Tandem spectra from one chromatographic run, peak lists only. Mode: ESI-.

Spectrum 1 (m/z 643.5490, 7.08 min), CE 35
{"peak_mz": [104.896, 252.733, 314.181, 459.717, 463.274, 464.275, 465.272, 507.319, 597.370, 607.395],
 "rel": [22, 20, 21, 20, 22, 23, 85, 59, 100, 20]}

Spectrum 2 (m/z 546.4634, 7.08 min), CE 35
{"peak_mz": [110.884, 128.092, 187.152, 274.764, 278.186],
 "rel": [91, 91, 93, 81, 100]}

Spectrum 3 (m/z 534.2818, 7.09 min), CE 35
{"peak_mz": [172.169, 267.231, 309.898, 318.091, 440.187, 441.260, 461.969, 470.213, 474.151, 498.304],
 "rel": [61, 65, 61, 79, 65, 62, 65, 71, 60, 100]}

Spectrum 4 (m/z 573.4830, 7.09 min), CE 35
{"peak_mz": [74.009, 76.936, 80.013, 90.075, 133.868, 152.191, 185.134, 278.724, 351.225, 527.335],
 "rel": [74, 74, 81, 75, 100, 80, 84, 91, 98, 87]}

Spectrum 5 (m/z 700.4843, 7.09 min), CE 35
{"peak_mz": [110.003, 112.986, 142.156, 350.047, 522.346, 654.444, 700.482],
 "rel": [32, 59, 28, 33, 100, 89, 84]}

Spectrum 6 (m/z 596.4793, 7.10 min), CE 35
{"peak_mz": [119.951, 171.185, 192.832, 214.812, 216.223, 236.126, 310.310, 525.217],
 "rel": [100, 78, 83, 81, 86, 85, 94, 93]}

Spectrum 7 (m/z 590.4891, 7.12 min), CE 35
{"peak_mz": [166.950, 366.343, 590.491],
 "rel": [27, 24, 100]}

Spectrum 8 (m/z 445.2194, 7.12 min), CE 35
{"peak_mz": [68.995, 104.953, 112.985, 137.159, 138.888, 240.927, 417.848],
 "rel": [37, 8, 100, 4, 4, 6, 4]}

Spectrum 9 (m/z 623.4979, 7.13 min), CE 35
{"peak_mz": [105.011, 216.840, 267.227],
 "rel": [89, 95, 100]}

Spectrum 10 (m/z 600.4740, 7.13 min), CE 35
{"peak_mz": [84.045, 239.236, 294.279, 310.274, 342.300, 464.275, 554.322, 554.370, 554.512, 600.472],
 "rel": [13, 11, 10, 19, 100, 18, 15, 14, 86, 9]}

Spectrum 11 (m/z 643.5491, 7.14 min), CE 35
{"peak_mz": [254.027, 274.337, 311.167, 438.971, 464.275, 465.271, 507.321, 515.396, 597.369, 636.951],
 "rel": [15, 15, 20, 16, 26, 45, 78, 16, 100, 17]}

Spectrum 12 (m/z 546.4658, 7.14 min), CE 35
{"peak_mz": [81.959, 86.882, 185.808, 205.912, 207.020, 373.417, 482.296, 500.306],
 "rel": [33, 33, 33, 30, 35, 37, 86, 100]}

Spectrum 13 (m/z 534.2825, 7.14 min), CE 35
{"peak_mz": [108.941, 164.142, 167.037, 185.830, 208.250, 262.257, 271.816, 342.706, 420.984, 498.306],
 "rel": [64, 69, 60, 69, 62, 62, 61, 66, 73, 100]}

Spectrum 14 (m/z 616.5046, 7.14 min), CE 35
{"peak_mz": [375.238, 414.771, 447.240, 462.286, 480.254, 480.295, 482.890, 552.336, 554.314, 570.345],
 "rel": [11, 2, 2, 9, 2, 100, 2, 4, 7, 66]}

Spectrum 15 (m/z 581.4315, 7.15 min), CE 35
{"peak_mz": [97.025, 104.905, 179.162, 268.029, 290.962, 378.146, 387.430, 516.046, 581.432],
 "rel": [17, 15, 17, 15, 18, 17, 19, 18, 100]}

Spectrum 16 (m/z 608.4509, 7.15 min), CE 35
{"peak_mz": [103.030, 116.835, 120.109, 120.145, 128.951, 152.896, 349.326, 430.136, 555.284, 579.874],
 "rel": [74, 82, 100, 79, 82, 78, 88, 89, 80, 78]}

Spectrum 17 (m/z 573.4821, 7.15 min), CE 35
{"peak_mz": [80.970, 311.034, 321.120, 461.288, 475.305, 481.299],
 "rel": [73, 89, 90, 100, 87, 86]}

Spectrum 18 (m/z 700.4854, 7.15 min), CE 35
{"peak_mz": [101.110, 112.986, 117.034, 186.012, 220.245, 522.346, 654.443, 700.485],
 "rel": [38, 100, 35, 38, 34, 80, 45, 69]}

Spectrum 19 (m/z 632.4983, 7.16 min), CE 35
{"peak_mz": [88.910, 104.909, 108.870, 270.207, 364.137, 415.947, 550.580, 586.492, 629.928, 632.498],
 "rel": [4, 5, 5, 4, 5, 5, 5, 32, 5, 100]}

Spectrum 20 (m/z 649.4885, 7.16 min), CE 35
{"peak_mz": [104.876, 104.881, 124.164, 159.150, 189.071, 266.084, 340.664, 444.075, 450.834, 481.297],
 "rel": [69, 72, 77, 85, 72, 69, 74, 73, 84, 100]}

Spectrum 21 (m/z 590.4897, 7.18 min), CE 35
{"peak_mz": [75.105, 95.910, 107.927, 332.395, 483.985, 486.869, 590.491],
 "rel": [37, 35, 37, 34, 36, 38, 100]}

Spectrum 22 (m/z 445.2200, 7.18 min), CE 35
{"peak_mz": [68.995, 95.960, 104.953, 112.985],
 "rel": [32, 4, 8, 100]}

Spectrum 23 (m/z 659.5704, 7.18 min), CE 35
{"peak_mz": [112.985, 375.237, 376.239, 462.284, 463.287, 480.295, 481.297, 595.382, 613.393, 613.566],
 "rel": [30, 6, 9, 4, 15, 29, 100, 6, 80, 4]}

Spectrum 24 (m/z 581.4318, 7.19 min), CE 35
{"peak_mz": [88.975, 104.953, 122.026, 231.112, 237.913, 390.734, 436.794, 547.369, 581.432],
 "rel": [3, 3, 2, 2, 3, 3, 3, 3, 100]}

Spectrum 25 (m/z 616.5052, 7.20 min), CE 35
{"peak_mz": [87.880, 375.237, 462.284, 480.295, 511.156, 552.335, 554.312, 570.345, 592.376, 599.832],
 "rel": [3, 17, 14, 100, 2, 5, 6, 63, 3, 2]}

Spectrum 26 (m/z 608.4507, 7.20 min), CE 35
{"peak_mz": [94.975, 104.848, 399.740, 562.230, 562.521],
 "rel": [62, 70, 71, 100, 74]}

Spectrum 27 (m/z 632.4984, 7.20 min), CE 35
{"peak_mz": [351.009, 355.737, 355.824, 356.307, 409.782, 415.741, 483.199, 586.492, 632.499],
 "rel": [12, 12, 11, 11, 11, 18, 13, 34, 100]}

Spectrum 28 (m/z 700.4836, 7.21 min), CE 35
{"peak_mz": [104.867, 230.821, 304.278, 314.159, 486.151, 505.887, 522.344, 551.212, 565.463, 654.444],
 "rel": [44, 39, 42, 41, 45, 43, 94, 44, 46, 100]}

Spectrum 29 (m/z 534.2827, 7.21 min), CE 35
{"peak_mz": [119.162, 167.125, 175.988, 201.090, 376.962, 473.985],
 "rel": [86, 100, 89, 89, 95, 93]}

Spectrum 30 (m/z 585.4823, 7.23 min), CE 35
{"peak_mz": [100.889, 111.889, 139.006, 206.783, 257.947, 371.990, 384.944, 437.246, 516.281, 567.417],
 "rel": [27, 26, 48, 32, 26, 31, 28, 25, 32, 100]}

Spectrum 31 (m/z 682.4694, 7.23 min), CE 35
{"peak_mz": [100.933, 112.985, 115.920, 158.861, 158.974, 190.860, 237.083, 255.232, 443.849, 495.475],
 "rel": [73, 21, 41, 15, 100, 14, 14, 21, 15, 17]}

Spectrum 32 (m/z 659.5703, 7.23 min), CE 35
{"peak_mz": [112.985, 375.238, 376.239, 462.286, 463.287, 480.295, 481.297, 595.383, 613.393, 613.565],
 "rel": [45, 7, 10, 3, 15, 31, 100, 4, 67, 6]}

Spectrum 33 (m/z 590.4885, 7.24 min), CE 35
{"peak_mz": [112.985, 216.206, 236.064, 320.824, 339.913, 404.913, 435.910, 511.452, 540.624, 590.488],
 "rel": [72, 88, 71, 80, 73, 76, 72, 87, 74, 100]}

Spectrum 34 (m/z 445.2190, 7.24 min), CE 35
{"peak_mz": [68.995, 94.012, 98.988, 104.953, 112.985, 183.885, 230.251, 315.668, 353.078, 401.487],
 "rel": [35, 5, 5, 10, 100, 5, 5, 6, 5, 6]}

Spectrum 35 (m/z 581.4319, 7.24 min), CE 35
{"peak_mz": [185.954, 271.120, 547.088, 581.432],
 "rel": [4, 3, 4, 100]}

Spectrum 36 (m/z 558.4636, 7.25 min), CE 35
{"peak_mz": [111.024, 212.964, 267.197, 322.987, 354.950, 374.290, 414.902, 558.460],
 "rel": [47, 57, 49, 62, 56, 56, 53, 100]}

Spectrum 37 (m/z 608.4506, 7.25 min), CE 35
{"peak_mz": [109.965, 148.124, 197.059, 295.226, 534.516, 562.519],
 "rel": [38, 34, 33, 41, 39, 100]}

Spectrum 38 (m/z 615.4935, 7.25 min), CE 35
{"peak_mz": [84.045, 96.959, 279.764, 294.278, 342.300, 343.303, 357.319, 399.127, 569.532, 604.280],
 "rel": [17, 32, 15, 19, 44, 56, 32, 14, 100, 14]}

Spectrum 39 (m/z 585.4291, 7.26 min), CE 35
{"peak_mz": [89.936, 139.006, 466.177, 567.418, 585.429],
 "rel": [1, 3, 1, 2, 100]}

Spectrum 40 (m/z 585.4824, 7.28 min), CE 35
{"peak_mz": [95.860, 100.090, 122.981, 139.006, 188.985, 269.193, 275.903, 374.320, 474.435, 579.229],
 "rel": [34, 35, 35, 100, 34, 37, 34, 36, 45, 37]}

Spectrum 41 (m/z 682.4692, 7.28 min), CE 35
{"peak_mz": [97.039, 100.933, 112.985, 115.920, 158.974, 230.284, 465.989, 495.475, 497.481, 673.309],
 "rel": [8, 83, 28, 52, 100, 8, 10, 10, 8, 8]}

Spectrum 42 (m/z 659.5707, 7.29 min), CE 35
{"peak_mz": [112.985, 375.238, 376.240, 463.287, 480.295, 481.297, 523.345, 595.382, 613.394, 613.565],
 "rel": [11, 11, 19, 13, 39, 100, 4, 4, 76, 7]}

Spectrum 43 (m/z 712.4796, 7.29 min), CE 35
{"peak_mz": [92.040, 100.934, 111.843, 115.921, 158.976, 179.117, 298.747, 371.747, 609.618],
 "rel": [13, 100, 12, 37, 88, 13, 14, 13, 13]}

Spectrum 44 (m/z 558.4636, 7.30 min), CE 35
{"peak_mz": [87.925, 98.990, 261.800, 522.494],
 "rel": [84, 75, 83, 100]}

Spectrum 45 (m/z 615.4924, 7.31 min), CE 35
{"peak_mz": [84.045, 85.945, 96.959, 224.277, 342.300, 343.303, 356.315, 357.319, 370.455, 569.533],
 "rel": [15, 14, 13, 13, 63, 54, 41, 32, 15, 100]}

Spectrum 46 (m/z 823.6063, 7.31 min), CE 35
{"peak_mz": [300.686, 425.035, 506.236, 528.059, 544.483, 562.492, 737.182, 777.534, 787.628, 823.605],
 "rel": [12, 12, 10, 12, 46, 51, 12, 27, 100, 69]}

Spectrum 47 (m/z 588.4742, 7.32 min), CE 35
{"peak_mz": [423.408, 498.889, 552.498, 588.474],
 "rel": [8, 9, 87, 100]}

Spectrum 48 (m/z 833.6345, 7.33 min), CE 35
{"peak_mz": [112.985, 305.282, 369.210, 530.463, 544.483, 562.492, 592.499, 673.585, 787.447, 787.629],
 "rel": [6, 5, 5, 5, 26, 33, 14, 12, 10, 100]}

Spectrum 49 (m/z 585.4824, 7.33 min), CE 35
{"peak_mz": [103.996, 139.006, 161.997, 211.985, 340.418, 404.651, 560.283],
 "rel": [66, 100, 59, 59, 67, 71, 82]}

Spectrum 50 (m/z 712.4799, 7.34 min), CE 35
{"peak_mz": [100.934, 104.911, 112.986, 115.921, 119.030, 132.973, 158.976, 363.301, 514.882, 693.722],
 "rel": [93, 17, 18, 44, 13, 13, 100, 13, 14, 15]}

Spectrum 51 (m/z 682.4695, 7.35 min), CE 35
{"peak_mz": [84.042, 100.038, 100.933, 112.985, 158.974, 299.867, 576.275, 663.438],
 "rel": [33, 39, 100, 73, 68, 42, 39, 41]}

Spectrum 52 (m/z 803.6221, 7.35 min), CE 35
{"peak_mz": [114.958, 119.040, 313.965, 314.207, 455.098, 480.342, 504.950, 627.558, 757.611, 803.633],
 "rel": [21, 18, 27, 24, 23, 29, 28, 34, 100, 33]}

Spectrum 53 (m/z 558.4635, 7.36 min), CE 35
{"peak_mz": [75.017, 228.074, 248.029, 299.690, 463.558],
 "rel": [80, 92, 92, 100, 95]}

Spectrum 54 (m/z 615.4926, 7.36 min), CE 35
{"peak_mz": [211.063, 263.021, 342.300, 343.304, 569.531],
 "rel": [54, 35, 55, 79, 100]}

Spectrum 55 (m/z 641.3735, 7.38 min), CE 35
{"peak_mz": [79.068, 147.907, 377.447, 463.273, 465.272, 507.320, 597.369],
 "rel": [23, 21, 24, 42, 100, 53, 98]}

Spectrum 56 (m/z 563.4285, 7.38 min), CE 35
{"peak_mz": [91.947, 112.985, 166.106, 204.128, 255.232, 301.335, 495.477, 501.800, 547.459, 563.429],
 "rel": [21, 30, 21, 22, 67, 30, 41, 22, 23, 100]}

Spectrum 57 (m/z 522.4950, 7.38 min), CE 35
{"peak_mz": [80.923, 116.059, 124.003, 227.201, 255.232, 256.235, 281.247, 282.251, 416.490, 522.495],
 "rel": [4, 4, 3, 4, 31, 24, 25, 28, 4, 100]}

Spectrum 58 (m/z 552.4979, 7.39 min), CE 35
{"peak_mz": [74.941, 93.178, 99.421, 102.249, 104.734, 122.435, 140.307, 169.117, 173.405, 470.344],
 "rel": [8, 9, 9, 9, 10, 8, 9, 9, 100, 9]}

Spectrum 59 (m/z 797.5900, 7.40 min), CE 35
{"peak_mz": [97.010, 112.985, 144.908, 174.212, 237.230, 342.752, 510.297, 574.517, 754.581, 786.717],
 "rel": [4, 7, 6, 6, 7, 10, 8, 12, 100, 10]}

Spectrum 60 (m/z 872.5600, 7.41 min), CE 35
{"peak_mz": [112.985, 122.929, 155.086, 179.087, 180.825, 183.064, 355.401, 563.455, 603.977, 659.676],
 "rel": [100, 42, 46, 45, 46, 47, 52, 60, 60, 56]}

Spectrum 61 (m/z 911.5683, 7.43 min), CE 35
{"peak_mz": [112.985, 128.079, 213.756, 235.083, 407.032, 422.724, 479.845, 555.882, 602.935, 636.939],
 "rel": [75, 60, 90, 86, 95, 85, 90, 88, 100, 94]}

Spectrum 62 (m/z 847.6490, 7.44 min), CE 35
{"peak_mz": [186.124, 265.883, 410.754, 443.679, 544.482, 562.493, 592.501, 688.876, 783.842, 801.644],
 "rel": [8, 6, 6, 7, 30, 21, 11, 7, 6, 100]}

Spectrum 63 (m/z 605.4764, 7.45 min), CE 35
{"peak_mz": [100.933, 115.920, 158.975, 217.027, 365.904, 394.982, 395.869, 489.388, 521.998, 605.470],
 "rel": [100, 61, 87, 26, 31, 31, 32, 32, 28, 40]}

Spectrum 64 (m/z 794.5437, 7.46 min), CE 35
{"peak_mz": [145.071, 171.881, 225.827, 229.848, 255.232, 281.246, 309.187, 315.895, 437.413, 744.551],
 "rel": [27, 22, 24, 24, 80, 49, 28, 27, 28, 100]}

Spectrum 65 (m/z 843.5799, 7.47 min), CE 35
{"peak_mz": [112.985, 259.308, 294.682, 309.669, 315.329, 431.512, 529.349, 552.800, 558.288, 715.574],
 "rel": [100, 27, 27, 26, 30, 28, 37, 27, 26, 67]}

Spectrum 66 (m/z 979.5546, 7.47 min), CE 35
{"peak_mz": [310.957, 367.253, 507.537, 539.526, 570.510, 584.587, 622.243, 635.274, 724.783, 903.754],
 "rel": [81, 86, 90, 81, 98, 100, 91, 88, 89, 97]}

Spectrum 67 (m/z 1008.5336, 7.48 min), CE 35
{"peak_mz": [112.985, 135.007, 179.868, 182.778, 659.476, 830.108],
 "rel": [100, 64, 71, 61, 79, 74]}

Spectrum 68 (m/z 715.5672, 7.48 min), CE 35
{"peak_mz": [97.933, 104.998, 106.136, 106.868, 141.881, 285.138, 356.762, 574.341, 603.573, 647.174],
 "rel": [83, 81, 83, 80, 77, 92, 88, 100, 98, 84]}

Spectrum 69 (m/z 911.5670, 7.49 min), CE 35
{"peak_mz": [112.985, 219.886, 284.965, 293.765, 299.696, 364.404, 384.882, 430.375, 682.809, 852.654],
 "rel": [85, 92, 80, 85, 85, 82, 80, 89, 86, 100]}

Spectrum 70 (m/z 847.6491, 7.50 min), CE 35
{"peak_mz": [130.086, 168.113, 186.124, 392.387, 425.275, 461.408, 544.482, 562.492, 592.503, 801.644],
 "rel": [5, 4, 4, 4, 5, 3, 27, 30, 20, 100]}

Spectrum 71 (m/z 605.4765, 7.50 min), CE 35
{"peak_mz": [100.933, 113.029, 115.920, 158.975, 196.013, 518.463, 559.471, 605.475],
 "rel": [100, 18, 72, 97, 21, 20, 53, 73]}

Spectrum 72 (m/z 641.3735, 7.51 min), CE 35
{"peak_mz": [113.048, 113.142, 177.201, 219.826, 352.810, 383.257, 463.274, 465.272, 507.318, 597.368],
 "rel": [27, 24, 26, 24, 27, 25, 32, 86, 94, 100]}

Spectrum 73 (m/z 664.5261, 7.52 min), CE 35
{"peak_mz": [152.011, 170.022, 461.998, 483.310, 543.417, 664.526],
 "rel": [7, 2, 1, 1, 1, 100]}

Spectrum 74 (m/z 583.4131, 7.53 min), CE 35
{"peak_mz": [174.055, 174.955, 242.942, 310.927, 315.061, 405.112, 537.208, 537.505, 565.401, 583.414],
 "rel": [4, 13, 5, 2, 4, 3, 3, 2, 2, 100]}

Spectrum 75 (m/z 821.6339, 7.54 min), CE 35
{"peak_mz": [130.087, 168.113, 186.124, 366.374, 425.275, 435.396, 518.466, 536.477, 566.487, 775.628],
 "rel": [6, 8, 4, 4, 7, 5, 39, 31, 14, 100]}

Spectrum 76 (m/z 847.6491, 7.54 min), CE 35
{"peak_mz": [130.087, 168.113, 392.388, 425.275, 461.410, 544.482, 562.492, 582.971, 592.503, 801.645],
 "rel": [6, 10, 5, 6, 5, 29, 32, 5, 15, 100]}

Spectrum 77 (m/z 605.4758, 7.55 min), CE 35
{"peak_mz": [100.933, 115.920, 122.908, 158.968, 158.975, 435.913, 470.917, 559.473, 581.444, 597.637],
 "rel": [81, 48, 14, 15, 100, 15, 14, 13, 15, 13]}

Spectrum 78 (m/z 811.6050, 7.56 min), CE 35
{"peak_mz": [117.908, 130.086, 186.123, 220.009, 417.221, 518.467, 536.478, 775.628, 811.605],
 "rel": [7, 7, 12, 8, 9, 45, 48, 100, 85]}

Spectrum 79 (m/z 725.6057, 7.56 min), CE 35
{"peak_mz": [93.963, 116.025, 264.248, 279.233, 353.755, 405.769, 446.378, 521.496, 572.705, 725.611],
 "rel": [8, 8, 9, 100, 9, 9, 10, 9, 9, 97]}

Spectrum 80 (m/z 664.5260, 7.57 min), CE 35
{"peak_mz": [91.977, 152.011, 175.793, 263.167, 341.760, 413.929, 427.374, 664.526],
 "rel": [4, 11, 4, 4, 4, 4, 4, 100]}

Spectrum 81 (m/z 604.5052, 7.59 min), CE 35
{"peak_mz": [145.000, 212.262, 248.982, 524.061, 568.532, 591.300, 604.506],
 "rel": [26, 24, 27, 28, 37, 28, 100]}

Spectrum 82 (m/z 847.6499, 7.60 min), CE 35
{"peak_mz": [276.765, 428.200, 505.956, 544.483, 562.493, 567.228, 592.502, 731.010, 731.084, 801.645],
 "rel": [10, 10, 9, 46, 20, 10, 15, 10, 10, 100]}

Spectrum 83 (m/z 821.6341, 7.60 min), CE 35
{"peak_mz": [141.073, 145.104, 169.948, 173.225, 250.304, 315.991, 518.467, 536.477, 566.487, 775.628],
 "rel": [7, 6, 7, 6, 8, 7, 14, 29, 11, 100]}

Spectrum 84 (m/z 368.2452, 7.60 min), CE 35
{"peak_mz": [63.885, 144.179, 183.049, 199.045, 224.076, 266.015, 268.066, 296.097, 324.092, 330.778],
 "rel": [24, 27, 35, 69, 82, 27, 34, 96, 100, 27]}

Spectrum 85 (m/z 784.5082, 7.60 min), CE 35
{"peak_mz": [157.987, 255.232, 281.247, 357.211, 377.282, 387.089, 608.902, 716.521, 733.439, 784.510],
 "rel": [8, 80, 62, 8, 8, 11, 9, 100, 10, 15]}

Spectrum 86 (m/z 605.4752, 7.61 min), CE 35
{"peak_mz": [100.933, 115.920, 158.975, 257.316, 382.880, 558.112, 576.033],
 "rel": [100, 46, 98, 20, 24, 26, 22]}

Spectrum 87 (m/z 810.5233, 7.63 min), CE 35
{"peak_mz": [153.829, 167.064, 195.007, 215.035, 281.247, 390.898, 422.384, 456.094, 638.586, 742.536],
 "rel": [7, 7, 8, 7, 100, 7, 8, 8, 8, 68]}

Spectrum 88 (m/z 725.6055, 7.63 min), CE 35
{"peak_mz": [98.918, 241.977, 271.085, 279.233, 390.094, 485.255, 501.487, 553.601, 725.612],
 "rel": [9, 10, 10, 38, 10, 9, 12, 9, 100]}

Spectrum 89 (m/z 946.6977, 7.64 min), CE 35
{"peak_mz": [96.959, 281.247, 282.944, 637.253, 662.463, 663.448, 690.459, 721.082, 742.539, 946.697],
 "rel": [2, 4, 2, 2, 3, 3, 8, 2, 4, 100]}

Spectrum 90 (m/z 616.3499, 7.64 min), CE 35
{"peak_mz": [104.895, 166.086, 177.124, 376.240, 396.141, 463.289, 480.295, 481.297, 503.609, 571.348],
 "rel": [9, 7, 7, 14, 8, 13, 33, 100, 8, 87]}

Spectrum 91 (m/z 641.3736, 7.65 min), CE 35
{"peak_mz": [102.854, 107.047, 463.271, 464.274, 498.509, 500.651, 505.319, 506.321, 596.370],
 "rel": [7, 7, 38, 91, 9, 9, 15, 83, 100]}

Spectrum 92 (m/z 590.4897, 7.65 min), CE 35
{"peak_mz": [111.112, 200.017, 426.335, 466.883, 590.487],
 "rel": [95, 73, 99, 85, 100]}

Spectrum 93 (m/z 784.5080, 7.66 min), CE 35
{"peak_mz": [255.231, 281.247, 292.858, 299.868, 335.904, 355.819, 362.993, 534.555, 544.772, 716.521],
 "rel": [61, 86, 11, 14, 11, 12, 11, 11, 11, 100]}

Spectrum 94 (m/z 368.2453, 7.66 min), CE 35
{"peak_mz": [199.044, 211.930, 224.076, 268.066, 286.967, 296.097, 312.923, 324.092],
 "rel": [28, 17, 77, 26, 17, 69, 18, 100]}

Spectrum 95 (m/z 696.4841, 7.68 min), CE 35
{"peak_mz": [100.933, 115.920, 145.936, 158.974, 322.016, 329.954, 412.301, 424.441],
 "rel": [100, 63, 9, 97, 11, 8, 10, 10]}

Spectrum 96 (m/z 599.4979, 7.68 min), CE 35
{"peak_mz": [101.921, 102.860, 300.311, 463.272, 510.676, 539.466, 541.529, 553.321, 565.738],
 "rel": [21, 18, 21, 100, 20, 29, 22, 60, 21]}

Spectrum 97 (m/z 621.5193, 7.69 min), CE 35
{"peak_mz": [84.008, 88.079, 116.035, 179.938, 351.180, 536.503, 583.202],
 "rel": [100, 37, 34, 37, 75, 76, 36]}

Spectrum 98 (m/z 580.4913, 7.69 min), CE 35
{"peak_mz": [104.039, 108.911, 192.857, 218.859, 266.056, 284.257, 474.698, 495.346, 504.475, 509.776],
 "rel": [49, 53, 49, 48, 48, 53, 45, 45, 100, 47]}

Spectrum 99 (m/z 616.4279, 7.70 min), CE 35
{"peak_mz": [78.918, 261.803, 312.371, 375.237, 462.285, 480.295, 480.334, 491.312, 554.314, 570.345],
 "rel": [12, 3, 3, 17, 10, 100, 4, 3, 9, 69]}

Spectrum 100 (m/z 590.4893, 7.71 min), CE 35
{"peak_mz": [105.982, 133.936, 290.124, 373.688, 399.944, 549.491, 554.512, 590.489],
 "rel": [41, 36, 42, 36, 44, 44, 63, 100]}

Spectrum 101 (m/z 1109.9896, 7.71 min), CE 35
{"peak_mz": [114.960, 117.118, 119.088, 128.145, 178.973, 201.892, 376.330, 445.925, 519.510, 572.478],
 "rel": [36, 35, 32, 43, 46, 48, 56, 55, 53, 100]}

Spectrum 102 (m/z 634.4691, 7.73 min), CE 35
{"peak_mz": [78.959, 96.960, 122.161, 194.859, 277.127, 288.236, 460.234, 526.260, 598.540],
 "rel": [35, 100, 27, 24, 25, 28, 28, 26, 32]}

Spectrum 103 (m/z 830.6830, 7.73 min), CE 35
{"peak_mz": [220.146, 221.153, 236.104, 281.247, 293.175, 343.321, 594.002, 692.931, 764.246, 770.565],
 "rel": [31, 61, 45, 78, 44, 31, 36, 27, 30, 100]}

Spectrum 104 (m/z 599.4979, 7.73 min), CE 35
{"peak_mz": [91.030, 95.059, 127.892, 138.908, 145.143, 265.207, 463.272, 539.463, 553.320],
 "rel": [18, 17, 16, 23, 20, 21, 100, 27, 47]}

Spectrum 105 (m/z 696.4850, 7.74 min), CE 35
{"peak_mz": [99.925, 100.933, 112.985, 115.920, 116.928, 158.975, 253.011, 656.942],
 "rel": [1, 80, 4, 58, 2, 100, 1, 1]}

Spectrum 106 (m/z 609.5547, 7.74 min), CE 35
{"peak_mz": [90.101, 129.125, 157.077, 563.554],
 "rel": [75, 67, 72, 100]}

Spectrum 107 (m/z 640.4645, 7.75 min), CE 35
{"peak_mz": [102.956, 112.985, 218.958, 233.969, 296.945, 328.743, 451.833, 571.797, 582.763],
 "rel": [100, 32, 32, 34, 41, 38, 36, 35, 37]}

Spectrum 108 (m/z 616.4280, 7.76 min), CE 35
{"peak_mz": [78.918, 122.145, 135.049, 375.237, 462.285, 480.295, 552.335, 554.313, 565.102, 570.345],
 "rel": [15, 3, 2, 12, 12, 100, 5, 5, 2, 60]}

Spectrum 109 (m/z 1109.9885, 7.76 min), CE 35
{"peak_mz": [147.111, 204.816, 275.237, 533.847, 534.646, 555.769, 572.477, 582.355, 742.661, 779.603],
 "rel": [66, 61, 65, 80, 66, 65, 100, 69, 79, 66]}

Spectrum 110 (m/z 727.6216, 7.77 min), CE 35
{"peak_mz": [112.986, 150.069, 179.108, 281.248, 331.729, 432.362, 446.378, 447.385, 725.866, 727.625],
 "rel": [27, 26, 10, 14, 9, 28, 55, 100, 9, 32]}

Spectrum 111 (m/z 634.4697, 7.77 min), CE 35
{"peak_mz": [96.959, 127.829, 352.928, 458.932, 505.052, 550.434, 598.540],
 "rel": [34, 13, 11, 13, 10, 11, 100]}

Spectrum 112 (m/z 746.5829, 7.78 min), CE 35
{"peak_mz": [225.046, 316.374, 353.241, 359.661, 378.239, 379.242, 382.039, 455.854, 592.066, 653.533],
 "rel": [33, 31, 34, 35, 100, 65, 33, 35, 32, 33]}

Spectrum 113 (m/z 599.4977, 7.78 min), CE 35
{"peak_mz": [86.063, 103.916, 271.984, 305.331, 356.983, 410.884, 431.688, 463.271, 501.233, 553.322],
 "rel": [14, 14, 15, 16, 15, 14, 14, 100, 14, 34]}

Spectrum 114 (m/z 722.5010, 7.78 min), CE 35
{"peak_mz": [94.066, 100.933, 115.921, 158.975, 251.744, 443.352, 475.344],
 "rel": [44, 90, 77, 100, 45, 50, 55]}

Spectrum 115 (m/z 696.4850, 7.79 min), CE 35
{"peak_mz": [85.912, 100.933, 115.920, 116.927, 158.975, 217.017, 328.124, 491.910, 538.894, 565.317],
 "rel": [3, 87, 56, 3, 100, 2, 2, 3, 2, 2]}

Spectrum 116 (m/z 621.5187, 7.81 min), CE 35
{"peak_mz": [84.009, 124.042, 207.241, 349.328, 451.036, 456.771, 501.251, 513.628, 604.440],
 "rel": [100, 44, 47, 55, 53, 46, 50, 54, 45]}

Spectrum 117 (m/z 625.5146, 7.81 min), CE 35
{"peak_mz": [82.981, 97.979, 218.091, 315.061, 411.879, 447.158, 450.469, 573.923, 579.253, 579.517],
 "rel": [19, 19, 18, 32, 20, 28, 18, 20, 28, 100]}

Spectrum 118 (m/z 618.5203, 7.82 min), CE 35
{"peak_mz": [80.916, 105.018, 106.989, 376.672, 399.945, 480.295, 482.297, 516.922, 572.343, 618.517],
 "rel": [61, 18, 29, 24, 20, 41, 100, 22, 89, 37]}

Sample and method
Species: Homo sapiens
Mass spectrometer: Obitrap ID-X Tribrid
Method: HILIC, negative ESI, metabolomics
Material: tibial bone
Decomposition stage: Skeletonised
Clinical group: deceased body donor
Time: 219 days post-mortem
Title: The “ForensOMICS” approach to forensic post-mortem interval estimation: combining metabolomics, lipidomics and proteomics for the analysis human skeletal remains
